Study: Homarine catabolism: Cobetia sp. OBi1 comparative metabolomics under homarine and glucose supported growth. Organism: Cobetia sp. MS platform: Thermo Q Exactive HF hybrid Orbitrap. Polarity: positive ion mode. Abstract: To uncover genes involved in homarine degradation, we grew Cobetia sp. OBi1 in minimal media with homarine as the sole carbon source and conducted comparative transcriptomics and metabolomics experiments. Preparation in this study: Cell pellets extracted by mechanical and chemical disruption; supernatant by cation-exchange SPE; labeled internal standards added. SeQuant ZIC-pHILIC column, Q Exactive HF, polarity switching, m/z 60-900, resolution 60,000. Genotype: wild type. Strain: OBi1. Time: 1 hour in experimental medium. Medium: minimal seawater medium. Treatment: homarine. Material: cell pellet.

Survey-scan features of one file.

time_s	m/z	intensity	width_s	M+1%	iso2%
863	334.966	7.5e3	8	-	-
863	276.921	7.2e3	49	-	-
864	183.965	6.0e4	30	-	-
864	215.016	3.9e4	11	-	-
864	158.913	3.0e4	26	-	-
864	165.133	1.9e4	62	-	-
864	198.944	1.4e4	65	-	-
864	318.893	9.1e3	38	-	-
865	236.998	1.4e4	11	-	-
865	156.981	9.2e3	51	-	-
865	144.934	8.9e3	37	-	-
865	357.099	8.3e3	40	-	-
865	254.939	7.2e3	69	-	-
866	278.012	1.5e4	11	-	-
866	284.870	1.2e4	24	-	-
866	240.957	7.8e3	19	-	-
868	119.082	4.1e4	145	-	-
868	224.979	3.8e4	62	-	-
868	278.988	1.2e4	10	-	-
868	398.937	1.0e4	11	-	-
869	274.032	1.2e4	10	-	-
869	300.969	1.1e4	11	-	-
871	159.076	6.6e4	5	-	-
871	161.092	5.4e4	4	-	-
871	96.056	4.8e4	17	-	-
871	196.108	4.0e4	4	-	-
871	162.076	3.9e4	10	-	-
871	148.061	2.8e4	17	-	-
871	120.056	2.3e4	19	-	-
871	85.051	2.1e4	12	-	-
871	106.065	1.6e4	17	-	-
871	198.007	1.3e4	56	-	-
871	216.096	1.2e4	8	-	-
871	97.051	1.1e4	17	-	-
871	120.081	9.9e3	14	-	-
871	113.046	9.8e3	88	-	-
871	85.040	6.9e3	32	-	-
872	170.027	8.0e3	47	-	-
873	190.107	2.9e4	186	-	-
873	310.009	1.5e4	12	-	-
873	260.151	8.0e3	79	-	-
873	82.066	7.7e3	19	-	-
874	222.911	8.5e3	55	-	-
877	204.913	1.3e4	60	-	-
877	131.082	7.2e3	79	-	-
880	492.324	8.2e3	70	-	-
881	718.280	1.9e4	9	34	-
881	466.014	8.4e3	9	-	-
881	426.021	8.0e3	12	-	-
881	60.067	7.2e3	14	-	-
881	456.883	7.1e3	16	-	-
882	157.074	3.4e4	88	-	-
882	444.032	2.7e4	24	-	-
883	378.905	7.9e3	66	-	-
883	160.108	7.8e3	66	-	-
883	111.069	7.4e3	54	-	-
883	126.128	7.2e3	9	-	-
885	107.045	7.2e3	132	-	-
886	261.121	1.1e4	38	-	-
887	252.940	7.2e3	14	-	-
888	392.288	7.4e3	21	-	-
889	306.076	5.2e4	10	13	-
889	240.143	7.2e3	30	-	-
889	179.035	7.0e3	15	-	-
890	730.243	4.4e4	11	31	-
890	328.057	2.2e4	11	-	-
890	752.224	1.5e4	11	-	-
890	156.102	9.1e3	128	-	-
890	197.008	8.2e3	37	-	-
892	180.109	1.2e4	104	-	-
892	133.134	8.1e3	70	-	-
894	103.051	7.0e3	11	-	-
895	156.077	1.1e4	62	-	-
896	242.908	7.7e3	30	-	-
898	134.118	7.4e3	27	-	-
900	456.883	7.8e3	70	-	-
903	124.041	4.5e4	57	-	-
903	284.197	1.3e4	137	-	-
903	122.547	8.0e3	13	-	-
904	313.996	3.8e4	263	-	-
904	184.920	7.4e3	24	-	-
905	181.014	1.9e4	42	-	-
905	382.877	7.2e3	20	-	-
907	144.066	3.8e4	6	-	-
907	139.050	1.1e4	40	-	-
907	132.077	9.2e3	52	-	-
907	340.083	9.0e3	83	-	-
907	145.097	9.0e3	23	-	-
907	144.934	8.9e3	21	-	-
907	119.061	8.1e3	13	-	-
907	318.893	6.9e3	14	-	-
908	262.888	5.0e4	11	-	-
908	112.087	2.2e4	6	-	-
908	382.130	1.6e4	73	-	-
908	278.862	1.2e4	13	-	-
908	246.021	9.3e3	6	-	-
908	338.885	8.8e3	59	-	-
908	115.076	7.7e3	31	-	-
909	354.099	3.3e4	164	-	-
909	223.945	1.8e4	64	-	-
910	324.077	1.1e4	81	-	-
910	166.071	7.1e3	16	-	-
914	161.092	6.5e4	5	-	-
914	148.061	3.1e4	7	-	-
914	180.894	2.4e4	60	-	-
914	153.090	2.3e4	12	-	-
914	60.067	1.1e4	42	-	-
914	498.855	8.9e3	57	-	-
914	61.061	8.9e3	5	-	-
914	192.062	7.8e3	8	-	-
914	106.046	7.1e3	17	-	-
915	273.254	7.6e3	101	-	-
915	128.082	7.0e3	37	-	-
918	124.041	4.0e4	12	-	-
919	114.559	9.8e3	53	-	-
921	202.918	7.2e3	14	-	-
923	406.146	1.2e4	10	-	-
924	233.169	6.1e4	22	-	-
924	240.884	8.2e3	84	-	-
924	717.267	7.3e3	12	-	-
924	294.128	7.1e3	10	-	-
925	101.108	2.3e4	215	-	-
925	180.088	9.8e3	10	-	-
925	261.121	8.9e3	92	-	-
925	162.929	7.3e3	9	-	-
926	276.130	2.6e4	23	-	-
927	716.264	1.7e4	14	-	-
927	581.042	8.3e3	9	-	-
928	603.024	3.8e4	12	15	-
928	405.010	2.2e4	10	-	-
928	625.007	1.8e4	11	-	-
928	120.081	9.1e3	32	-	-
928	298.902	7.6e3	18	-	-
928	113.060	7.5e3	11	-	-
928	288.290	7.2e3	45	-	-
929	86.097	4.0e4	25	-	-
929	106.065	1.2e4	13	-	-
931	169.134	1.6e4	35	-	-
931	97.051	8.1e3	10	-	-
932	547.165	1.2e4	10	-	-
933	525.183	1.8e4	11	-	-
936	139.050	1.1e4	121	-	-
936	132.077	7.0e3	21	-	-
937	219.047	7.0e3	19	-	-
938	187.127	1.0e4	61	-	-
938	114.055	8.4e3	36	-	-
938	505.988	8.1e3	12	-	-
938	224.100	7.5e3	12	-	-
938	169.097	6.9e3	21	-	-
940	205.132	1.1e4	27	-	-
940	264.072	9.5e3	17	-	-
941	187.108	5.6e4	22	-	-
941	203.934	8.1e3	63	-	-
941	166.071	7.2e3	13	-	-
942	288.091	1.1e4	25	-	-
942	248.124	9.5e3	27	-	-
943	248.098	6.7e4	23	10	-
943	75.092	2.9e4	22	-	-
943	267.130	1.7e4	22	-	-
943	184.145	1.4e4	31	-	-
943	151.097	8.9e3	20	-	-
943	240.143	7.4e3	50	-	-
945	124.076	1.8e4	68	-	-
945	139.087	1.8e4	45	-	-
945	266.096	1.5e4	25	-	-
945	242.090	1.0e4	23	-	-
946	184.889	1.3e4	82	-	-
947	283.108	7.1e3	9	-	-
948	159.113	8.7e3	38	-	-
949	156.113	1.8e4	32	-	-
950	265.112	1.9e4	70	-	-
950	141.102	1.7e4	34	-	-
950	230.140	8.1e3	32	-	-
950	280.984	7.6e3	56	-	-
951	552.871	7.1e3	22	-	-
952	214.180	6.9e3	20	-	-
955	275.278	7.2e3	13	-	-
957	152.092	8.9e3	39	-	-
957	141.114	7.0e3	57	-	-
957	340.083	7.0e3	32	-	-
959	375.938	8.9e3	25	-	-
960	162.907	1.7e4	114	-	-
962	202.918	7.5e3	14	-	-
963	228.232	1.0e4	94	-	-
964	133.097	4.3e4	32	-	-
965	82.027	7.3e3	14	-	-
965	167.107	7.2e3	28	-	-
966	120.056	3.0e4	18	-	-
966	144.081	1.5e4	19	-	-
966	106.066	1.5e4	12	-	-
966	148.112	1.1e4	24	-	-
966	75.094	9.8e3	52	-	-
966	73.085	9.3e3	148	-	-
966	103.051	8.4e3	24	-	-
966	126.078	8.2e3	13	-	-
966	71.050	7.6e3	126	-	-
966	166.014	7.2e3	11	-	-
967	96.056	4.8e4	22	-	-
967	116.071	4.5e4	47	-	-
967	107.061	2.2e4	22	-	-
967	85.051	2.1e4	16	-	-
967	97.051	1.2e4	17	-	-
967	262.888	1.0e4	15	-	-
967	137.057	9.7e3	13	-	-
967	170.027	7.9e3	84	-	-
968	260.151	9.8e3	101	-	-
968	378.904	7.3e3	36	-	-
968	60.067	7.2e3	16	-	-
970	140.107	9.3e3	246	-	-
970	290.975	8.2e3	25	-	-
970	156.102	7.8e3	29	-	-
971	159.076	1.5e4	12	-	-
971	183.161	1.0e4	62	-	-
971	188.128	8.5e3	87	-	-
971	220.916	7.6e3	9	-	-
971	219.048	7.6e3	23	-	-
971	134.118	7.2e3	58	-	-
972	96.064	9.9e3	122	-	-
972	122.060	7.9e3	40	-	-
973	162.076	1.1e4	12	-	-
973	204.913	9.8e3	36	-	-
973	456.883	7.4e3	68	-	-
974	196.108	9.1e3	33	-	-
974	340.083	7.8e3	31	-	-
974	140.143	7.6e3	28	-	-
975	122.071	5.3e4	89	-	-
975	272.143	3.0e4	73	-	-
975	73.065	6.8e3	14	-	-
976	270.129	9.6e3	75	-	-
976	85.040	7.3e3	49	-	-
976	492.324	7.2e3	24	-	-
977	156.150	9.2e3	240	-	-
977	343.296	7.9e3	24	-	-
977	475.893	7.6e3	7	-	-
977	432.238	7.4e3	15	-	-
980	273.254	7.7e3	41	-	-
980	154.086	6.9e3	21	-	-
983	256.264	7.1e3	6	-	-
984	400.888	4.7e4	211	-	-
985	124.041	4.4e4	13	-	-
985	322.910	1.8e4	129	-	-
985	536.166	8.1e3	7	-	-
985	552.871	7.8e3	31	-	-
985	150.091	7.7e3	81	-	-
985	126.092	6.9e3	30	-	-
987	294.952	1.8e4	320	-	-
987	469.938	1.4e4	133	-	-
987	104.107	1.3e4	72	-	-
987	317.078	7.6e3	33	-	-
987	158.118	7.3e3	6	-	-
988	478.865	1.3e4	125	-	-
988	557.170	7.3e3	10	-	-
989	158.916	1.0e4	7	-	-
989	212.212	1.0e4	57	-	-
989	75.094	8.5e3	15	-	-
990	402.884	7.7e3	10	-	-
991	535.188	2.0e4	14	-	-
991	441.902	7.9e3	15	-	-
992	279.159	8.0e3	147	-	-
992	149.117	7.2e3	36	-	-
993	124.041	4.7e4	27	-	-
996	156.077	7.2e3	14	-	-
998	186.912	7.3e3	31	-	-
1000	290.975	8.7e3	17	-	-
1000	131.162	7.8e3	24	-	-
1001	75.094	9.3e3	26	-	-
1002	115.087	6.3e4	131	-	-
1002	382.877	1.2e4	50	-	-
1002	416.861	9.6e3	107	-	-
1002	351.938	7.9e3	7	-	-
1002	152.948	7.0e3	38	-	-
1002	240.142	7.0e3	22	-	-
1002	165.063	7.0e3	9	-	-
1004	259.951	7.8e3	40	-	-
1005	147.977	6.9e3	11	-	-
1006	474.894	1.8e4	158	-	-
1006	392.288	7.3e3	93	-	-
1006	221.017	7.0e3	27	-	-
1007	198.008	9.4e3	29	-	-
1007	61.061	7.8e3	41	-	-
1007	151.097	7.6e3	22	-	-
1007	397.973	7.4e3	16	-	-
1007	179.990	7.0e3	11	-	-
1008	114.559	1.0e4	75	-	-
1009	158.913	9.1e3	7	-	-
1009	116.144	7.8e3	125	-	-
1010	158.096	1.0e4	14	-	-
1010	79.990	9.7e3	399	-	-
1010	106.046	8.4e3	25	-	-
1010	96.958	8.0e3	26	-	-
1010	62.049	7.3e3	19	-	-
1010	122.060	7.0e3	16	-	-
1011	158.081	7.9e4	26	-	-
1011	98.060	3.6e4	8	-	-
1011	175.108	1.8e4	26	-	-
1011	140.071	1.7e4	29	-	-
1011	65.020	7.8e3	13	-	-
1011	63.064	7.2e3	69	-	-
1011	107.045	7.2e3	32	-	-
1012	268.150	1.9e4	22	-	-
1012	308.143	1.4e4	20	-	-
1012	126.055	1.1e4	19	-	-
1012	122.946	9.8e3	78	-	-
1012	249.961	8.8e3	47	-	-
1012	193.134	8.2e3	21	-	-
1012	60.067	7.9e3	32	-	-
1012	156.102	7.7e3	82	-	-
1012	137.071	7.5e3	13	-	-
1012	224.100	7.0e3	24	-	-
1013	144.066	4.4e4	7	-	-
1013	247.178	3.4e4	25	-	-
1013	290.145	3.0e4	25	-	-
1013	399.891	1.4e4	99	-	-
1013	290.171	1.0e4	20	-	-
1013	441.902	8.2e3	29	-	-
1013	178.058	8.1e3	12	-	-
1013	131.162	7.7e3	16	-	-
1013	330.137	7.6e3	9	-	-
1013	202.180	6.9e3	18	-	-
1014	85.040	8.9e3	21	-	-
1016	84.045	2.1e4	14	-	-
1016	156.150	8.5e3	8	-	-
1016	159.157	7.4e3	5	-	-
1017	324.158	7.8e3	7	-	-
1017	102.075	7.8e3	11	-	-
1017	136.971	7.7e3	17	-	-
1017	153.074	7.4e3	12	-	-
1017	97.051	7.1e3	10	-	-
1019	413.987	1.6e4	224	-	-
1019	128.082	8.3e3	25	-	-
1019	222.921	7.2e3	34	-	-
1020	144.102	3.0e4	30	-	-
1020	189.135	1.6e4	62	-	-
1020	246.243	9.0e3	59	-	-
1020	114.055	7.7e3	41	-	-
1020	274.936	7.3e3	46	-	-
1020	166.071	7.0e3	47	-	-
1021	161.128	6.4e4	26	-	-
1021	209.154	8.9e3	135	-	-
1021	131.082	8.2e3	160	-	-
1021	159.084	8.2e3	11	-	-
1021	154.086	7.6e3	13	-	-
1021	536.165	7.5e3	14	-	-
1021	250.051	6.9e3	35	-	-
1022	401.887	1.2e4	95	-	-
1022	402.884	7.7e3	20	-	-
1022	370.963	7.2e3	23	-	-
1023	137.980	8.6e3	14	-	-
1023	112.112	7.5e3	41	-	-
1025	184.075	7.0e3	19	-	-
1026	525.020	8.0e3	15	-	-
1026	422.869	7.7e3	81	-	-
1027	428.037	1.2e4	20	-	-
1027	141.113	8.5e3	122	-	-
1028	61.061	7.9e3	7	-	-
1028	256.264	7.1e3	63	-	-
1029	156.150	8.6e3	6	-	-
1031	179.035	8.6e3	37	-	-
1031	141.102	7.0e3	15	-	-
1032	286.249	1.1e4	346	-	-
1033	252.940	8.4e3	90	-	-
1033	183.161	7.5e3	38	-	-
1036	343.296	8.1e3	42	-	-
1037	124.041	5.0e4	20	-	-
1038	107.045	7.3e3	27	-	-
1039	198.944	7.0e3	40	-	-
1041	156.150	7.4e3	10	-	-
1042	144.081	1.1e4	129	-	-
1043	85.051	1.3e4	20	-	-
1043	106.065	9.6e3	33	-	-
1043	72.045	8.2e3	147	-	-
1044	250.892	6.9e3	31	-	-
1045	664.231	1.3e4	12	-	-
1045	97.051	7.2e3	17	-	-
1046	143.082	7.8e4	4	-	-
1046	161.092	6.9e4	4	-	-
1046	156.991	6.6e4	115	-	-
1046	159.076	5.2e4	5	-	-
1046	162.076	5.0e4	6	-	-
1046	176.139	3.6e4	220	-	-
1046	153.090	3.5e4	4	-	-
1046	158.986	2.4e4	117	-	-
1046	148.061	2.4e4	6	-	-
1046	141.074	2.1e4	11	-	-
1046	158.913	1.6e4	21	-	-
1046	117.114	1.5e4	22	-	-
1046	204.913	1.4e4	52	-	-
1046	166.015	9.1e3	12	-	-
1046	151.097	8.8e3	42	-	-
1046	150.091	8.6e3	61	-	-
1046	156.138	7.2e3	16	-	-
1047	158.118	7.7e3	12	-	-
1047	219.048	7.4e3	124	-	-
1047	73.085	7.2e3	33	-	-
1048	198.008	7.7e3	14	-	-
1048	122.060	7.4e3	19	-	-
1048	85.040	6.9e3	19	-	-
1049	158.096	8.4e3	60	-	-
1049	145.097	7.5e3	152	-	-
1049	432.238	7.1e3	19	-	-
